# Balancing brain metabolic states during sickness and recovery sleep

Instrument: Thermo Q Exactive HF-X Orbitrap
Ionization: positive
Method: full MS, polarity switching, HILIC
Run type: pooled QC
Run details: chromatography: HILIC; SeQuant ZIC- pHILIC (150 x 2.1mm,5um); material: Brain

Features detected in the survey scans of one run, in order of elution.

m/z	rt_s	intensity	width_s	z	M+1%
128.0818	308	3.2e5	8	-	-
155.0927	308	2.9e5	8	-	-
149.0821	308	2.7e5	16	-	-
138.0427	309	8.0e5	19	-	-
139.0977	309	4.0e5	17	-	-
176.1087	309	4.0e5	9	-	-
104.0705	310	5.3e6	6	-	-
167.0895	310	4.6e6	7	-	-
302.1243	310	3.0e6	15	1	14
103.0541	312	2.2e6	16	1	7
158.0898	312	4.5e5	16	-	-
166.0903	312	4.0e5	14	-	-
166.0897	312	3.4e5	21	-	-
129.0926	312	2.8e5	17	-	-
135.1015	314	3.3e6	29	-	-
128.1013	314	2.4e6	8	-	-
175.1162	314	6.1e5	17	1	21
176.0943	314	6.0e5	15	-	-
144.0807	314	4.0e5	19	-	-
176.1192	314	3.2e5	8	-	-
159.0649	314	2.7e5	11	-	-
312.1514	315	3.6e6	15	-	-
118.0650	315	7.5e5	17	-	-
140.0792	315	7.2e5	15	-	-
137.0428	315	4.2e5	17	-	-
126.0773	315	3.1e5	14	-	-
331.0625	315	3.0e5	38	-	-
217.1398	315	2.9e5	14	-	-
111.0810	316	3.6e6	16	-	-
85.0759	316	1.2e6	7	-	-
149.0596	316	6.6e5	26	-	-
152.1075	316	6.1e5	17	-	-
114.0725	316	5.5e5	16	-	-
107.0490	316	4.6e5	17	-	-
137.0332	316	4.5e5	18	-	-
131.0490	316	4.1e5	18	-	-
103.0865	316	3.3e5	9	-	-
414.2444	316	3.0e5	17	-	-
198.0871	316	2.9e5	38	-	-
166.1025	317	3.5e5	9	-	-
174.1067	317	2.8e5	14	-	-
176.1329	318	5.8e5	17	-	-
98.0712	319	2.1e6	5	-	-
101.0345	319	3.0e5	10	-	-
171.1126	320	5.9e6	16	-	-
125.0709	320	5.4e6	61	-	-
176.0954	320	4.2e5	10	-	-
184.0603	320	3.7e5	26	-	-
663.4527	320	3.4e5	122	-	-
412.2022	320	2.6e5	14	-	-
212.0887	322	3.8e5	20	-	-
166.0725	322	2.6e5	15	-	-
219.0973	323	4.2e6	26	1	8
240.1420	323	6.6e5	129	-	-
545.4597	323	3.1e5	110	-	-
301.1389	323	2.6e5	14	-	-
144.1018	324	1.0e6	20	-	-
169.0841	324	2.7e5	12	-	-
274.0916	324	2.6e5	31	-	-
383.3149	325	2.8e5	45	-	-
85.0759	326	1.2e6	6	-	-
129.1102	326	6.3e5	98	-	-
103.0865	326	4.3e5	3	-	-
76.0756	326	2.5e5	19	-	-
488.3938	327	9.5e5	111	1	30
327.2524	327	9.4e5	110	-	-
254.1230	327	4.6e5	29	-	-
212.0889	327	4.6e5	15	-	-
239.1387	328	4.7e6	19	-	-
237.0966	329	9.7e5	28	-	-
212.1188	329	3.4e5	26	-	-
130.0498	331	4.7e6	28	-	-
118.0861	332	5.4e6	11	-	-
219.0861	333	1.7e6	27	-	-
98.0712	335	2.4e6	5	-	-
112.0869	335	1.3e6	5	-	-
140.0818	335	1.1e6	5	-	-
110.0712	335	8.0e5	5	-	-
113.0709	335	6.6e5	5	-	-
97.0760	335	6.1e5	5	-	-
137.0821	335	6.1e5	6	-	-
123.0665	335	4.8e5	7	-	-
136.0869	335	4.2e5	5	-	-
126.0661	335	4.2e5	5	-	-
179.0927	335	3.9e5	8	-	-
87.0553	335	3.8e5	5	-	-
117.0658	335	3.8e5	5	-	-
129.0657	335	3.7e5	40	-	-
138.0662	335	3.6e5	5	-	-
156.0768	335	3.5e5	7	-	-
149.0823	335	3.2e5	6	-	-
152.0818	335	3.2e5	5	-	-
154.0974	335	3.1e5	6	-	-
155.0926	335	2.9e5	9	-	-
167.0926	335	2.8e5	5	-	-
517.4286	336	5.4e5	105	1	19
280.1387	337	4.4e5	14	-	-
194.0844	340	5.3e6	32	-	-
239.1388	340	4.8e6	10	-	-
85.0759	340	6.5e5	6	-	-
172.0603	340	5.5e5	35	-	-
342.2018	340	2.7e5	39	-	-
516.4252	342	1.6e6	118	-	-
193.1335	342	5.9e5	123	-	-
171.0763	342	3.9e5	37	-	-
194.0845	343	5.9e6	5	-	-
112.0505	343	2.2e6	15	1	4
228.0976	343	5.0e5	12	-	-
292.1498	343	3.0e5	26	-	-
205.1263	344	6.1e6	5	-	-
130.0498	344	4.3e6	29	1	5
190.0902	344	5.7e5	32	-	-
184.0638	344	3.6e5	17	-	-
125.0709	345	4.8e6	12	-	-
172.0967	345	3.8e5	199	-	-
242.1577	345	3.7e5	53	-	-
381.0704	345	2.6e5	24	-	-
135.1015	348	3.4e6	12	-	-
148.0604	348	1.3e6	19	-	-
159.0651	348	3.7e5	127	-	-
85.0284	349	1.1e6	10	-	-
163.0752	349	3.3e5	180	-	-
262.1646	351	3.3e6	18	1	13
212.0886	351	7.0e5	7	-	-
126.0661	351	3.8e5	16	-	-
383.2170	351	2.8e5	136	-	-
204.1151	352	6.4e5	5	-	-
85.0283	353	1.9e6	5	-	-
86.0600	353	1.4e6	89	-	-
132.1136	353	3.2e5	8	-	-
102.0549	353	2.7e5	45	-	-
118.0960	354	5.2e5	9	-	-
241.1543	356	3.1e6	83	-	-
322.1063	356	1.5e6	18	1	15
228.1229	356	3.0e5	32	-	-
157.0607	357	2.9e6	27	1	6
212.0984	357	1.4e6	3	-	-
111.0552	357	4.1e5	36	-	-
343.1890	357	4.0e5	15	-	-
298.0964	357	2.8e5	54	-	-
630.4932	357	2.7e5	16	1	32
370.2331	358	3.5e5	24	-	-
107.0854	358	3.5e5	54	-	-
133.1052	359	5.1e6	14	1	6
85.0283	359	2.9e6	6	1	6
212.0890	359	1.0e6	24	-	-
139.1158	359	6.2e5	14	-	-
139.1318	359	5.4e5	10	-	-
205.0816	359	3.9e5	27	-	-
204.1331	359	3.8e5	19	-	-
256.1652	359	3.0e5	64	-	-
228.1956	359	2.9e5	44	-	-
204.1184	360	2.1e6	11	-	-
212.0902	360	1.1e6	9	-	-
109.1011	360	4.5e5	209	-	-
180.1455	360	3.7e5	11	-	-
138.1157	361	2.5e6	15	-	-
205.1206	361	1.0e6	15	-	-
212.1193	361	7.7e5	26	-	-
173.1284	361	3.6e5	14	-	-
377.2502	361	3.1e5	15	-	-
116.0705	362	1.2e6	16	-	-
313.1753	362	4.9e5	67	-	-
210.0794	362	2.9e5	46	-	-
119.0895	363	4.5e6	8	-	-
125.0709	363	4.4e6	20	-	-
135.1015	363	3.4e6	8	1	8
145.0495	363	1.4e6	16	-	-
144.1018	363	8.6e5	20	-	-
146.9803	363	6.1e5	63	-	-
183.1015	363	3.0e5	107	-	-
84.0443	365	1.3e6	18	-	-
204.1308	365	8.3e5	10	-	-
201.0869	365	5.1e5	26	-	-
204.1120	365	3.8e5	19	-	-
204.1288	366	1.4e6	9	-	-
204.1478	366	1.3e6	8	-	-
118.0887	366	5.7e5	14	-	-
212.1028	366	3.7e5	20	-	-
118.0766	366	3.7e5	20	-	-
118.0896	366	3.3e5	9	-	-
204.1353	366	3.0e5	10	-	-
464.1429	367	2.6e5	37	-	-
329.0046	368	5.8e5	213	-	-
332.1463	368	5.0e5	15	-	-
339.1635	368	5.0e5	27	-	-
304.1151	368	2.6e5	11	-	-
190.1073	369	3.3e6	58	-	-
201.0521	369	3.1e6	32	-	-
122.0811	369	2.1e6	66	-	-
83.0603	369	1.4e6	7	-	-
144.1383	369	4.9e5	18	-	-
223.0340	369	4.6e5	32	-	-
92.1101	370	5.9e6	6	-	-
186.1123	370	3.3e5	17	-	-
98.0712	371	1.9e6	5	-	-
268.1035	371	1.1e6	5	-	-
112.0868	371	8.7e5	5	-	-
73.0759	371	7.0e5	6	-	-
140.0817	371	6.0e5	6	-	-
